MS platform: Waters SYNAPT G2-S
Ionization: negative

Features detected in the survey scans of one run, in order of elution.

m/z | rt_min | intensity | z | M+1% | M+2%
401.118 | 10.89 | 3.2e2 | - | - | -
798.788 | 10.89 | 2.6e2 | - | - | -
714.746 | 10.89 | 2.5e2 | - | - | -
485.076 | 10.89 | 2.5e2 | - | - | -
365.071 | 10.89 | 2.4e2 | - | - | -
789.752 | 10.89 | 2.3e2 | - | - | -
774.701 | 10.89 | 2.3e2 | - | - | -
311.198 | 10.89 | 1.8e2 | - | - | -
348.812 | 10.89 | 1.7e2 | - | - | -
433.054 | 10.97 | 1.0e3 | - | - | -
365.232 | 10.97 | 6.2e2 | - | - | -
469.101 | 10.97 | 5.8e2 | - | - | -
183.012 | 10.97 | 4.4e2 | - | - | -
405.060 | 10.97 | 3.8e2 | - | - | -
154.947 | 10.97 | 3.0e2 | - | - | -
349.105 | 10.97 | 2.8e2 | - | - | -
570.821 | 10.97 | 2.8e2 | - | - | -
470.891 | 10.97 | 2.4e2 | - | - | -
578.859 | 10.97 | 2.2e2 | - | - | -
233.153 | 10.97 | 2.1e2 | - | - | -
721.769 | 10.97 | 2.0e2 | - | - | -
323.104 | 10.97 | 1.9e2 | - | - | -
768.669 | 10.97 | 1.8e2 | - | - | -
802.681 | 10.97 | 1.3e2 | - | - | -
390.875 | 11.03 | 5.2e2 | - | - | -
830.642 | 11.03 | 3.2e2 | - | - | -
798.709 | 11.03 | 2.8e2 | - | - | -
128.035 | 11.03 | 2.2e2 | - | - | -
532.764 | 11.03 | 2.1e2 | - | - | -
416.880 | 11.08 | 7.4e2 | - | - | -
692.526 | 11.08 | 6.3e2 | 1 | 30 | -
694.767 | 11.08 | 5.6e2 | - | - | -
364.859 | 11.08 | 5.4e2 | - | - | -
295.155 | 11.08 | 4.6e2 | - | - | -
365.136 | 11.08 | 4.4e2 | - | - | -
510.790 | 11.08 | 3.6e2 | - | - | -
654.781 | 11.08 | 3.0e2 | - | - | -
353.196 | 11.08 | 3.0e2 | - | - | -
113.989 | 11.08 | 2.7e2 | - | - | -
145.932 | 11.08 | 2.6e2 | - | - | -
